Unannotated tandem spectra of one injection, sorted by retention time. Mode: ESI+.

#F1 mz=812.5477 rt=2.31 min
208.036 16
605.788 11
606.738 14
627.658 100
702.824 5
714.715 7
715.738 7
725.725 6
768.903 20
786.976 8
795.096 11
802.708 6

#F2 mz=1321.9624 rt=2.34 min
326.922 9
1259.646 100
1264.724 19
1312.314 97

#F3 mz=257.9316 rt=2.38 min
89.060 6
110.072 7
124.050 15
127.096 18
145.123 13
162.099 9
171.176 22
176.142 25
183.141 15
197.033 21
198.145 33
202.190 24
212.165 4
212.863 10
215.131 37
215.910 10
217.078 58
217.854 5
239.126 79
240.176 57
241.162 100

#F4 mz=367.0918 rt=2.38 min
219.125 4
223.116 4
265.171 7
281.776 6
285.031 6
307.046 6
309.064 100
323.005 4
340.168 19
349.199 55
350.298 8

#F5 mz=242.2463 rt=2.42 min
88.106 16
109.145 8
114.025 21
124.152 37
158.157 39
162.911 8
169.037 7
170.075 16
182.147 26
183.221 6
185.173 11
187.129 6
189.018 8
196.226 7
197.901 42
198.979 11
200.982 22
206.010 7
207.216 16
213.069 10
224.188 100
225.080 68

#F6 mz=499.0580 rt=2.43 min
160.093 14
247.084 14
300.858 8
305.029 10
347.796 8
366.066 37
383.998 6
397.236 13
401.079 27
413.831 26
415.153 6
421.152 6
436.884 11
438.974 77
439.672 13
454.927 53
456.879 27
458.026 25
472.080 7
480.777 100
481.966 39
490.320 16

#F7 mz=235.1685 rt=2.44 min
81.003 13
119.161 6
128.876 9
132.990 10
147.070 10
159.185 9
176.105 4
179.173 11
193.104 16
199.055 7
207.136 15
217.127 100

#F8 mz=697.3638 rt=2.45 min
323.320 38
340.018 9
439.187 8
469.177 10
509.258 16
512.411 29
547.425 14
561.476 10
575.201 9
583.419 12
598.312 9
600.057 10
612.886 15
615.993 13
617.631 8
637.782 9
640.756 7
653.158 42
654.419 18
675.079 14
679.673 100
680.642 31

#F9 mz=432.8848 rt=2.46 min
122.917 7
149.042 6
179.029 6
211.006 15
275.113 11
275.999 7
282.135 6
289.321 10
319.009 9
320.981 100
322.898 71
331.184 8
343.144 6
346.216 23
349.261 6
360.976 12
372.969 9
375.259 10
389.064 18
397.129 7
415.404 81
416.197 31

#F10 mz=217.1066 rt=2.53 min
133.146 7
136.867 6
155.050 72
157.088 9
157.893 6
173.005 91
199.079 100

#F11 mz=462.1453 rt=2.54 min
416.460 5
444.066 11
445.159 100

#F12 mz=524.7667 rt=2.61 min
337.225 5
404.738 55
421.019 8
426.791 100
427.523 5
435.282 6
442.198 8
464.896 12
481.049 5
503.056 9
506.724 30
507.399 10
508.298 8
513.392 13
515.865 17

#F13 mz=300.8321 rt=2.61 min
102.112 14
138.111 24
142.005 30
142.951 8
173.107 41
175.023 26
184.047 27
190.950 15
198.820 14
211.132 12
213.136 32
226.130 33
227.120 40
241.129 55
244.050 12
245.274 26
253.108 8
255.246 56
269.160 8
276.984 10
283.354 100
284.163 11

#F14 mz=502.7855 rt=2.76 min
177.059 5
253.012 7
281.210 8
309.079 5
353.324 6
415.468 7
421.282 8
439.303 16
445.271 7
447.255 8
457.477 16
458.259 5
459.376 8
466.089 8
467.410 10
468.270 7
471.202 5
484.361 52
485.424 100
486.345 29
494.181 17
496.423 9

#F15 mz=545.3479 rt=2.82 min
333.360 5
351.183 9
403.300 5
450.844 5
453.298 7
463.512 6
481.555 9
482.391 16
485.394 5
486.817 6
499.678 18
500.423 20
501.361 8
502.133 5
509.753 9
514.694 7
517.508 9
526.428 5
527.360 100
528.375 44
536.608 17
538.738 5

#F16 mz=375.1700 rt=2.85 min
263.046 47
319.109 100
375.171 59

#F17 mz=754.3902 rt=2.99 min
268.090 100
323.166 7
363.266 12
392.290 52
393.426 14
394.453 8
613.457 7
633.670 7
653.455 5
669.563 5
676.930 7
687.462 17
694.517 7
695.497 8
701.467 6
709.622 7
719.394 14
723.614 6
736.605 36
737.568 56
738.523 7
743.171 6

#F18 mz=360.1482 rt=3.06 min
125.017 6
139.077 6
169.042 6
183.051 5
207.087 6
219.166 12
221.239 7
227.039 5
247.158 7
255.184 8
263.082 7
278.242 6
297.114 47
307.254 10
314.314 10
315.241 100
316.258 6
325.263 16
328.313 9
332.319 7
342.256 75
343.181 59

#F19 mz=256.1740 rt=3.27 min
90.976 6
104.992 43
105.995 36
123.041 8
124.045 5
181.083 13
182.087 37
187.998 8
194.162 5
195.138 16
196.141 100
224.125 61
238.140 6

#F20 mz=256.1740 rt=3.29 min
122.904 8
173.002 5
173.964 10
175.015 14
182.022 14
186.957 10
188.041 19
194.205 5
195.074 23
196.067 100
224.167 12
238.123 15
239.120 9

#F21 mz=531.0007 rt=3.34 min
231.137 13
275.135 11
283.073 13
289.192 10
293.201 17
298.317 11
313.210 25
378.085 10
399.192 16
411.224 12
443.218 26
446.954 17
456.803 47
474.820 20
483.383 17
486.447 17
487.119 54
494.430 14
500.798 100
512.679 39
513.419 63
514.248 31

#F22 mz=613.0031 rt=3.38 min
355.113 18
356.065 39
357.128 100
358.048 54
475.007 25
507.371 24
512.062 25
531.060 33
535.306 20
536.575 17
551.904 23
555.035 32
569.369 38
570.010 33
571.024 19
580.412 32
582.455 27
584.025 28
587.009 17
591.029 30
595.170 18
596.258 58

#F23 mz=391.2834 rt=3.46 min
71.093 13
113.005 25
148.895 100
166.911 14
261.142 12
279.076 82
373.410 7

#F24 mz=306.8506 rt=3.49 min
67.095 7
85.033 6
182.961 8
187.996 7
193.105 6
197.017 10
201.204 12
203.049 7
219.246 5
223.182 9
226.893 11
233.198 6
247.191 16
248.816 50
262.000 17
265.168 10
271.210 15
274.089 7
276.339 6
288.090 37
289.070 100
290.060 6

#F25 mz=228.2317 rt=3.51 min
100.105 6
102.111 33
120.930 17
122.950 5
141.950 19
155.145 54
157.992 22
165.199 10
169.116 35
170.064 17
172.190 30
182.098 7
182.929 20
193.185 80
196.072 52
200.189 20
210.207 60
211.230 100
211.994 26

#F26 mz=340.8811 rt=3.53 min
109.046 10
128.897 6
135.125 5
185.190 8
203.204 14
206.972 14
237.100 6
256.121 7
265.147 7
267.240 9
277.197 13
281.266 25
285.293 14
308.923 11
313.291 6
322.970 100
326.138 14

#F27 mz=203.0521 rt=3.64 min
111.965 4
116.052 12
116.141 4
128.953 16
150.040 6
159.121 4
162.034 12
182.063 4
203.052 100

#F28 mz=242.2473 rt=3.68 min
170.077 5
182.206 16
196.243 10
198.045 4
200.959 19
207.189 14
211.177 11
214.256 10
224.177 38
225.241 100

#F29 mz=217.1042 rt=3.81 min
154.998 47
156.118 5
158.073 10
161.091 4
173.130 44
185.108 5
187.052 4
199.075 100
200.180 5

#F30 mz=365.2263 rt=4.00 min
128.954 28
174.149 62
176.938 10
185.042 78
203.052 100
247.823 13
270.316 14

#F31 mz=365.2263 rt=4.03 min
174.125 100
185.023 78
186.143 10
196.948 10
203.035 74
206.990 11
215.276 14
234.179 10
235.074 10
249.255 15
265.181 14
268.154 30
291.008 19
295.183 26
306.078 10
307.919 12
312.247 33
321.173 24
333.168 11
347.189 94
348.228 34
349.365 11

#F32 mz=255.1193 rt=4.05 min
122.980 43
137.002 39
140.064 13
153.089 5
181.080 100
195.098 73
196.136 4
197.114 9
219.229 15
223.202 5
237.163 66
238.174 10

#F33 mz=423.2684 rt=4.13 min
123.911 10
229.036 10
302.163 11
325.353 11
329.295 16
337.817 35
338.939 23
340.894 9
347.231 13
361.110 23
363.303 10
365.067 52
366.181 13
379.121 12
380.142 14
387.287 20
391.072 19
394.950 12
396.755 16
405.229 100
406.247 54
414.828 10

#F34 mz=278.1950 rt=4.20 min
108.028 6
123.034 6
129.004 26
149.092 9
163.065 5
177.087 6
192.133 20
192.987 15
194.057 8
204.061 16
215.092 100
218.780 13
220.241 11
221.095 8
232.265 5
233.190 8
236.073 6
236.900 7
243.202 33
246.121 8
260.206 38
261.318 35

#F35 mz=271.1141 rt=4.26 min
83.021 4
113.038 8
123.025 15
125.030 6
137.046 21
138.029 11
138.980 33
169.039 6
171.074 6
181.087 7
183.096 17
197.044 100
207.222 4
211.049 10
215.125 4
225.152 36
235.243 5
239.187 17
253.138 40
254.214 10
256.247 6

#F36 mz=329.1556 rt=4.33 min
123.000 13
136.979 27
139.042 7
174.948 5
181.076 20
182.950 27
195.086 25
197.004 41
239.091 6
250.955 12
252.942 27
255.064 100
269.156 15
311.208 10

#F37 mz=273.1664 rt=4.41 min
135.035 5
147.010 8
157.145 5
161.066 8
163.069 4
169.014 6
171.098 9
181.095 6
183.160 18
201.135 43
203.176 13
213.175 16
216.260 8
228.175 6
229.210 6
231.099 7
237.224 13
244.028 4
253.309 4
255.190 100
256.171 53

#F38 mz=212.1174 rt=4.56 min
148.167 22
149.108 6
152.178 9
153.089 6
159.158 16
170.065 6
176.121 13
177.052 35
194.112 79
195.116 100

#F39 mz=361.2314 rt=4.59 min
128.883 19
155.037 15
171.110 14
211.240 24
213.085 16
229.212 26
233.019 14
259.151 20
261.157 18
263.215 20
265.093 29
269.194 32
271.181 13
273.903 16
276.059 35
287.164 24
300.864 22
315.145 30
317.198 40
327.258 19
333.829 22
343.176 100

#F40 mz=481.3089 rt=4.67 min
369.206 6
405.287 11
421.218 4
423.256 100
463.419 10

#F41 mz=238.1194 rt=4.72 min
156.088 100
180.115 40
220.149 19
221.187 23

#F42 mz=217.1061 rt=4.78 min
87.046 10
111.054 11
129.036 11
142.060 14
154.996 77
157.111 10
161.114 5
173.084 93
175.181 7
176.035 7
182.202 6
185.066 12
189.156 7
199.080 100
200.077 41

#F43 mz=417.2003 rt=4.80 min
123.035 20
128.904 35
246.832 16
269.235 27
298.152 21
301.145 23
310.970 14
315.059 13
329.248 91
331.992 43
340.331 15
355.326 20
357.357 20
359.188 55
365.260 16
371.205 15
372.949 29
373.729 14
375.917 18
381.234 66
399.116 100
408.228 28

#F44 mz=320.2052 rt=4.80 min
95.907 13
99.080 15
108.984 10
113.059 20
128.953 100
141.103 13
164.804 12
174.143 13
184.968 12
234.918 25
264.048 18

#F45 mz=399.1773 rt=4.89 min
129.004 6
193.044 6
195.124 3
199.048 3
251.092 5
255.119 22
267.071 3
273.187 3
283.033 2
295.164 3
299.065 23
299.793 2
311.173 7
314.016 3
325.176 5
331.276 2
341.184 5
354.955 5
367.216 4
381.180 20
383.324 2
399.178 100

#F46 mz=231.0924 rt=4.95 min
83.003 12
95.072 17
97.092 11
101.046 8
112.961 7
129.014 9
135.103 7
139.037 7
142.163 12
149.097 19
158.998 9
161.046 18
173.167 33
174.954 30
185.093 35
189.144 39
193.097 19
195.226 10
199.091 26
203.125 47
213.114 71
214.149 100

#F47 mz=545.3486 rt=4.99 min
304.987 13
311.276 17
335.034 14
383.363 15
399.462 25
413.105 18
425.494 19
426.110 16
426.990 18
445.252 14
457.245 12
459.981 32
482.176 19
485.085 29
500.986 30
502.079 21
510.388 31
520.022 15
525.259 14
527.159 100
528.332 92
536.916 28

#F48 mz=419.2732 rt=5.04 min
85.069 18
100.122 17
127.058 58
221.130 17
275.091 94
293.196 40
320.182 20
334.250 16
334.967 18
357.344 17
360.012 24
371.020 21
374.198 21
374.943 37
375.963 25
377.075 46
383.361 38
388.044 17
389.273 15
391.439 23
401.161 100
402.109 47

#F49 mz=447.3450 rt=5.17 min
85.096 35
99.040 25
140.994 100
148.985 26
165.065 9
172.188 7
215.081 6
265.120 5
277.094 6
288.274 11
289.223 100
307.230 55
343.116 11
353.295 6
363.038 12
365.146 13
387.222 19
389.314 27
429.199 29
430.143 35
431.136 96
432.072 7

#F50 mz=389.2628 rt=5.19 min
140.144 31
167.014 18
259.112 13
273.187 10
279.127 11
294.186 14
303.267 10
304.226 45
304.967 26
306.871 12
311.171 12
329.107 19
329.855 11
331.120 33
343.365 13
344.857 10
346.036 16
353.407 10
362.428 18
371.160 100
372.341 32
381.357 10

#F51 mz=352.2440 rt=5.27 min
97.072 7
128.909 8
172.186 7
179.147 11
194.194 22
206.139 9
225.223 10
237.225 10
248.053 10
265.046 18
268.090 9
275.112 6
277.283 10
278.261 10
289.268 11
293.151 19
294.130 22
295.143 18
310.346 9
317.291 12
334.262 100
335.149 49

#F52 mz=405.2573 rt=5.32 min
253.256 7
259.255 6
305.293 7
317.279 9
319.993 22
321.174 6
323.224 6
329.364 5
331.294 9
342.175 7
345.049 10
347.228 15
348.086 6
359.298 21
360.252 100
361.130 5
362.052 7
373.160 7
378.988 7
387.159 89
388.292 34
396.468 9

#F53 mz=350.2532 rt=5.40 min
139.096 13
164.966 13
194.143 18
211.110 15
217.984 12
224.183 30
238.267 12
239.226 25
240.185 13
253.204 14
270.894 14
276.340 12
279.140 15
287.101 19
290.174 42
292.259 100
293.253 13
305.068 34
322.166 15
332.251 94
333.241 26
341.277 11

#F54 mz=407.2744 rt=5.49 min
207.137 19
213.101 15
269.210 15
281.205 12
284.336 10
304.261 11
305.118 24
308.233 10
323.060 17
333.360 19
340.265 10
344.981 9
347.239 31
348.927 43
364.000 14
364.964 39
371.310 31
372.344 18
380.993 14
389.196 100
390.308 29
399.144 20

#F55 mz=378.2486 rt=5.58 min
97.856 5
128.953 11
154.000 5
247.107 6
292.201 45
357.332 5
360.227 100
370.226 4
374.680 5

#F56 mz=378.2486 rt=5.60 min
129.061 7
252.125 6
292.164 100
293.141 4
299.261 5
315.161 4
316.332 7
320.372 7
336.236 14
343.213 9
355.156 4
360.210 82
361.119 13

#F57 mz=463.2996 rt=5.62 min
103.027 25
115.108 32
128.953 100
140.880 28
171.150 38
222.944 29
227.003 27
257.297 30
284.767 31

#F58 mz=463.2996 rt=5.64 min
171.109 12
257.069 13
283.025 6
341.040 8
360.963 7
369.406 10
379.210 12
387.181 15
400.673 10
403.189 35
405.312 47
406.452 9
407.304 12
418.856 10
421.500 13
430.322 9
444.453 30
445.342 76
446.227 100
449.093 10
453.862 23
454.998 15

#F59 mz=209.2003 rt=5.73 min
122.974 24
135.013 8
136.996 4
139.087 4
149.056 51
151.172 13
152.999 11
163.065 16
165.103 8
167.033 10
173.112 11
181.162 11
191.088 100
192.109 8

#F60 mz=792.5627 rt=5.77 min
605.625 14
606.611 22
607.645 100

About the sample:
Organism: Homo sapiens
Instrument: LTQ Orbitrap Velos
Preparation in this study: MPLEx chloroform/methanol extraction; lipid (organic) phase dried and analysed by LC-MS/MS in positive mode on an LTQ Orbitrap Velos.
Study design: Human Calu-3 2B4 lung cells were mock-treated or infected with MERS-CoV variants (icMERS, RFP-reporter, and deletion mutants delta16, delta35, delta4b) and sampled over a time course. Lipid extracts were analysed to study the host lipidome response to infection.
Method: lipidomics, positive mode
Time: 7 hours
Material: Calu-3 2B4 cells
Treatment: MERS-CoV expressing RFP infection
Dataset: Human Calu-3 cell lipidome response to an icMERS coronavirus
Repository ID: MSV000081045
